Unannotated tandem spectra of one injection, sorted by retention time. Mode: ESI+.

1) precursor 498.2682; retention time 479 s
Ion at 136.082, int. 5.6; Ion at 147.137, int. 5.6; Ion at 194.058, int. 5.0; Ion at 194.081, int. 5.1
Ion at 238.113, int. 5.9; Ion at 255.117, int. 8.9; Ion at 276.225, int. 5.4; Ion at 426.265, int. 4.7
Ion at 427.222, int. 4.6; Ion at 438.248, int. 16.1; Ion at 439.258, int. 5.0; Ion at 440.244, int. 7.3
Ion at 495.327, int. 7.0; Ion at 498.268, int. 100.0

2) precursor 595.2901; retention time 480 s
Ion at 452.215, int. 8.2; Ion at 453.231, int. 7.5; Ion at 480.208, int. 10.4; Ion at 481.266, int. 10.0
Ion at 525.255, int. 13.8; Ion at 526.253, int. 13.6; Ion at 527.250, int. 7.2; Ion at 535.228, int. 11.5
Ion at 551.260, int. 22.0; Ion at 553.242, int. 59.6; Ion at 554.243, int. 31.0; Ion at 593.238, int. 7.5
Ion at 593.310, int. 11.5; Ion at 595.290, int. 100.0

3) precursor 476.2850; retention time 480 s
Ion at 117.037, int. 13.3; Ion at 210.222, int. 10.0; Ion at 211.200, int. 9.1; Ion at 298.218, int. 11.8
Ion at 316.229, int. 12.7; Ion at 317.231, int. 7.9; Ion at 333.212, int. 9.3; Ion at 358.241, int. 100.0
Ion at 359.240, int. 20.8; Ion at 416.191, int. 12.0; Ion at 416.265, int. 82.8; Ion at 417.270, int. 22.0
Ion at 418.267, int. 10.4; Ion at 476.284, int. 11.1

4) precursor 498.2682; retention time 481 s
Ion at 122.012, int. 2.2; Ion at 185.093, int. 2.9; Ion at 189.097, int. 2.9; Ion at 191.178, int. 3.4
Ion at 213.058, int. 3.1; Ion at 258.161, int. 3.4; Ion at 359.072, int. 3.0; Ion at 424.332, int. 3.0
Ion at 438.247, int. 13.7; Ion at 438.314, int. 6.0; Ion at 439.246, int. 6.1; Ion at 478.317, int. 3.4
Ion at 495.347, int. 3.4; Ion at 498.268, int. 100.0

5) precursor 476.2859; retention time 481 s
Ion at 122.009, int. 19.4; Ion at 133.012, int. 21.4; Ion at 148.043, int. 17.4; Ion at 228.231, int. 11.4
Ion at 266.091, int. 10.9; Ion at 267.092, int. 8.3; Ion at 298.222, int. 26.6; Ion at 316.229, int. 35.5
Ion at 358.240, int. 79.7; Ion at 359.244, int. 44.2; Ion at 416.264, int. 100.0; Ion at 417.267, int. 38.6
Ion at 418.258, int. 15.0; Ion at 476.286, int. 17.0

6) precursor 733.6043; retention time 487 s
Ion at 296.288, int. 5.1; Ion at 318.277, int. 4.1; Ion at 354.279, int. 8.5; Ion at 378.297, int. 100.0
Ion at 379.297, int. 36.3; Ion at 380.263, int. 7.0; Ion at 380.310, int. 6.3; Ion at 404.293, int. 17.3
Ion at 405.324, int. 8.1; Ion at 603.294, int. 6.6; Ion at 691.200, int. 6.4; Ion at 731.231, int. 4.7

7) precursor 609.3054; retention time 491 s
Ion at 240.121, int. 10.6; Ion at 253.132, int. 22.3; Ion at 386.186, int. 47.1; Ion at 387.186, int. 14.2
Ion at 451.213, int. 9.3; Ion at 465.225, int. 16.8; Ion at 477.230, int. 9.1; Ion at 479.200, int. 11.0
Ion at 479.238, int. 10.6; Ion at 505.247, int. 9.0; Ion at 549.252, int. 15.2; Ion at 567.262, int. 11.9
Ion at 607.289, int. 9.1; Ion at 609.306, int. 100.0

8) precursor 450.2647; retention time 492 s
Ion at 177.086, int. 2.2; Ion at 237.225, int. 3.5; Ion at 243.189, int. 2.8; Ion at 326.249, int. 16.2
Ion at 327.252, int. 4.6; Ion at 368.257, int. 5.3; Ion at 370.266, int. 2.2; Ion at 379.336, int. 3.2
Ion at 390.239, int. 15.1; Ion at 391.205, int. 2.3; Ion at 391.242, int. 5.4; Ion at 392.237, int. 2.4
Ion at 450.263, int. 100.0

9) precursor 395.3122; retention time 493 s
Ion at 107.085, int. 6.4; Ion at 120.092, int. 6.5; Ion at 123.116, int. 5.5; Ion at 140.997, int. 7.7
Ion at 175.146, int. 6.8; Ion at 307.137, int. 5.3; Ion at 327.158, int. 8.4; Ion at 331.177, int. 8.0
Ion at 333.167, int. 6.2; Ion at 349.188, int. 7.3; Ion at 365.197, int. 7.1; Ion at 367.195, int. 13.0
Ion at 393.303, int. 8.1; Ion at 395.312, int. 100.0

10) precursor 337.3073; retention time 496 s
Ion at 111.110, int. 6.4; Ion at 153.164, int. 4.9; Ion at 171.161, int. 4.9; Ion at 189.110, int. 5.9
Ion at 211.242, int. 4.1; Ion at 227.240, int. 5.9; Ion at 251.141, int. 5.9; Ion at 253.280, int. 5.1
Ion at 273.241, int. 6.1; Ion at 277.218, int. 5.8; Ion at 335.219, int. 9.6; Ion at 335.254, int. 12.9
Ion at 335.294, int. 8.4; Ion at 337.306, int. 100.0

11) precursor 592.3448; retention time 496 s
Ion at 346.234, int. 13.5; Ion at 418.256, int. 36.6; Ion at 419.257, int. 10.5; Ion at 460.226, int. 19.1
Ion at 461.226, int. 10.7; Ion at 462.234, int. 11.2; Ion at 478.278, int. 15.1; Ion at 490.276, int. 44.9
Ion at 491.281, int. 15.2; Ion at 532.319, int. 11.7; Ion at 533.253, int. 79.7; Ion at 534.258, int. 35.6
Ion at 550.293, int. 16.3; Ion at 592.343, int. 100.0

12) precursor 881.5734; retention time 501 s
Ion at 370.277, int. 2.2; Ion at 392.260, int. 17.8; Ion at 393.263, int. 3.1; Ion at 452.282, int. 100.0
Ion at 453.284, int. 36.0; Ion at 454.282, int. 7.6; Ion at 455.283, int. 1.2

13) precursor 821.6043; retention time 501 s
Ion at 310.308, int. 1.0; Ion at 370.276, int. 2.3; Ion at 371.280, int. 1.5; Ion at 392.260, int. 12.4
Ion at 392.314, int. 37.8; Ion at 393.262, int. 3.6; Ion at 393.315, int. 8.8; Ion at 394.258, int. 1.9
Ion at 394.318, int. 1.1; Ion at 452.281, int. 100.0; Ion at 453.283, int. 23.2; Ion at 454.282, int. 6.3
Ion at 455.287, int. 1.3

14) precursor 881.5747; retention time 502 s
Ion at 370.276, int. 3.0; Ion at 371.279, int. 1.1; Ion at 392.259, int. 17.3; Ion at 393.262, int. 3.7
Ion at 452.238, int. 2.5; Ion at 452.282, int. 100.0; Ion at 453.284, int. 35.7; Ion at 454.281, int. 7.0
Ion at 455.282, int. 1.1

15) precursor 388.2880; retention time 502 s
Ion at 132.049, int. 26.7; Ion at 150.057, int. 55.5; Ion at 310.308, int. 62.3; Ion at 311.309, int. 43.1
Ion at 328.268, int. 100.0; Ion at 329.270, int. 40.4; Ion at 329.319, int. 35.6; Ion at 330.285, int. 24.7
Ion at 346.269, int. 37.0; Ion at 388.285, int. 17.1

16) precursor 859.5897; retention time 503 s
Ion at 132.048, int. 4.2; Ion at 150.058, int. 6.8; Ion at 174.058, int. 4.0; Ion at 192.068, int. 8.2
Ion at 328.266, int. 35.8; Ion at 329.269, int. 7.6; Ion at 346.276, int. 8.0; Ion at 370.277, int. 46.6
Ion at 371.280, int. 13.4; Ion at 372.275, int. 3.7; Ion at 388.287, int. 12.7; Ion at 430.298, int. 100.0
Ion at 431.301, int. 21.0; Ion at 432.297, int. 5.5

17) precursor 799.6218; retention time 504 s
Ion at 132.048, int. 9.6; Ion at 150.058, int. 12.8; Ion at 192.067, int. 16.0; Ion at 310.309, int. 31.9
Ion at 311.311, int. 9.9; Ion at 328.265, int. 53.5; Ion at 329.269, int. 15.8; Ion at 346.275, int. 9.2
Ion at 370.277, int. 72.9; Ion at 370.330, int. 21.9; Ion at 371.279, int. 16.9; Ion at 388.286, int. 16.7
Ion at 430.297, int. 100.0; Ion at 431.302, int. 32.5

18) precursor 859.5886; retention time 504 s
Ion at 108.048, int. 18.1; Ion at 132.048, int. 15.1; Ion at 150.058, int. 18.2; Ion at 192.069, int. 22.3
Ion at 328.266, int. 71.9; Ion at 329.268, int. 23.6; Ion at 346.280, int. 17.5; Ion at 370.276, int. 100.0
Ion at 371.282, int. 19.3; Ion at 388.285, int. 19.2; Ion at 430.299, int. 97.1; Ion at 431.299, int. 40.0
Ion at 432.305, int. 13.0; Ion at 452.275, int. 14.1

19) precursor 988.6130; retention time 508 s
Ion at 333.175, int. 3.6; Ion at 370.273, int. 3.1; Ion at 371.273, int. 4.9; Ion at 392.264, int. 18.1
Ion at 393.262, int. 3.6; Ion at 452.192, int. 2.8; Ion at 452.279, int. 100.0; Ion at 453.281, int. 21.9
Ion at 454.227, int. 3.7; Ion at 454.279, int. 11.3; Ion at 520.342, int. 3.6; Ion at 559.324, int. 19.8
Ion at 560.323, int. 7.4; Ion at 880.400, int. 3.4

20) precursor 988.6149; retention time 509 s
Ion at 265.135, int. 5.1; Ion at 370.270, int. 5.5; Ion at 392.191, int. 6.9; Ion at 392.251, int. 7.5
Ion at 393.262, int. 6.7; Ion at 394.244, int. 3.7; Ion at 451.258, int. 5.1; Ion at 452.277, int. 100.0
Ion at 453.282, int. 25.9; Ion at 454.277, int. 5.4; Ion at 466.530, int. 5.1; Ion at 515.323, int. 3.4
Ion at 559.328, int. 19.0

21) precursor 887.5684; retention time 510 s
Ion at 370.274, int. 8.4; Ion at 371.286, int. 9.0; Ion at 392.258, int. 26.0; Ion at 393.262, int. 25.9
Ion at 394.261, int. 15.3; Ion at 452.280, int. 100.0; Ion at 453.232, int. 11.3; Ion at 453.283, int. 70.1
Ion at 454.281, int. 53.8; Ion at 455.284, int. 16.6; Ion at 515.242, int. 11.0; Ion at 575.259, int. 22.5
Ion at 576.269, int. 8.7; Ion at 887.569, int. 69.6

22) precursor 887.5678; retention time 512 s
Ion at 392.257, int. 27.6; Ion at 394.258, int. 15.8; Ion at 395.263, int. 11.0; Ion at 452.279, int. 100.0
Ion at 453.226, int. 11.0; Ion at 453.282, int. 67.0; Ion at 454.280, int. 45.1; Ion at 455.280, int. 40.1
Ion at 533.261, int. 10.3; Ion at 547.266, int. 10.7; Ion at 827.555, int. 16.0; Ion at 828.552, int. 10.5
Ion at 885.553, int. 23.8; Ion at 887.565, int. 79.2

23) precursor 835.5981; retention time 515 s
Ion at 184.067, int. 3.7; Ion at 328.265, int. 3.5; Ion at 370.278, int. 5.0; Ion at 371.272, int. 5.4
Ion at 392.258, int. 23.7; Ion at 393.263, int. 8.6; Ion at 394.240, int. 2.6; Ion at 406.303, int. 9.4
Ion at 452.280, int. 100.0; Ion at 453.220, int. 3.5; Ion at 453.282, int. 42.6; Ion at 454.288, int. 8.1
Ion at 455.283, int. 6.6; Ion at 455.354, int. 3.7

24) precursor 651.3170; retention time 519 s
Ion at 277.218, int. 13.6; Ion at 518.229, int. 13.8; Ion at 519.229, int. 18.6; Ion at 520.232, int. 12.0
Ion at 533.219, int. 10.6; Ion at 550.267, int. 10.8; Ion at 591.262, int. 41.8; Ion at 592.259, int. 12.0
Ion at 609.272, int. 40.9; Ion at 610.270, int. 14.9; Ion at 633.311, int. 22.5; Ion at 634.299, int. 9.4
Ion at 649.387, int. 10.1; Ion at 651.316, int. 100.0

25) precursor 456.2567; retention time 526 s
Ion at 136.025, int. 3.4; Ion at 138.057, int. 2.7; Ion at 294.277, int. 3.1; Ion at 396.234, int. 2.9
Ion at 397.239, int. 1.7; Ion at 454.277, int. 2.1; Ion at 456.255, int. 100.0

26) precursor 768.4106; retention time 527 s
Ion at 184.073, int. 100.0; Ion at 337.101, int. 12.1; Ion at 374.255, int. 11.8; Ion at 456.255, int. 22.5
Ion at 457.262, int. 9.2; Ion at 547.271, int. 12.7; Ion at 579.298, int. 23.9; Ion at 580.295, int. 10.6
Ion at 589.313, int. 17.6; Ion at 621.341, int. 36.4; Ion at 622.343, int. 28.1; Ion at 639.330, int. 8.5
Ion at 647.324, int. 13.9; Ion at 768.411, int. 21.4

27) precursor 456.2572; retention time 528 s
Ion at 99.070, int. 3.2; Ion at 107.085, int. 2.6; Ion at 113.081, int. 3.0; Ion at 136.024, int. 2.4
Ion at 182.156, int. 2.8; Ion at 233.155, int. 3.0; Ion at 250.167, int. 2.9; Ion at 257.266, int. 3.1
Ion at 319.263, int. 3.1; Ion at 377.303, int. 4.4; Ion at 396.228, int. 2.8; Ion at 397.232, int. 3.4
Ion at 456.256, int. 100.0

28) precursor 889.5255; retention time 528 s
Ion at 374.257, int. 5.5; Ion at 452.281, int. 6.3; Ion at 455.269, int. 5.1; Ion at 456.257, int. 100.0
Ion at 457.261, int. 36.8; Ion at 458.250, int. 5.4; Ion at 533.252, int. 6.3; Ion at 547.278, int. 6.4
Ion at 575.267, int. 10.3; Ion at 609.282, int. 5.4; Ion at 827.535, int. 6.2; Ion at 885.558, int. 5.0
Ion at 886.550, int. 5.4; Ion at 887.566, int. 51.8

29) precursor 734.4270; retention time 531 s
Ion at 561.322, int. 14.7; Ion at 573.245, int. 15.6; Ion at 579.293, int. 30.7; Ion at 580.299, int. 15.4
Ion at 589.317, int. 16.7; Ion at 590.324, int. 14.9; Ion at 605.272, int. 17.9; Ion at 605.343, int. 15.4
Ion at 621.341, int. 49.8; Ion at 622.341, int. 36.0; Ion at 623.352, int. 14.9; Ion at 647.324, int. 27.1
Ion at 648.389, int. 20.0; Ion at 734.426, int. 100.0

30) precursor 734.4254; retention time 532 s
Ion at 353.307, int. 8.8; Ion at 495.302, int. 9.2; Ion at 579.302, int. 25.4; Ion at 580.301, int. 13.9
Ion at 588.305, int. 8.3; Ion at 589.316, int. 14.4; Ion at 590.315, int. 11.3; Ion at 605.280, int. 26.3
Ion at 616.294, int. 13.5; Ion at 621.342, int. 41.2; Ion at 622.352, int. 20.7; Ion at 647.332, int. 33.4
Ion at 648.392, int. 13.0; Ion at 734.426, int. 100.0

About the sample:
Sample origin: Alcyonacea (coral)
MS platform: maXis 4G
Preparation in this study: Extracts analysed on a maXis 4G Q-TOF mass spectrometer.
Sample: material: coral extract; method: maXis 4G, LC-MS/MS
Study: SIO coral
MassIVE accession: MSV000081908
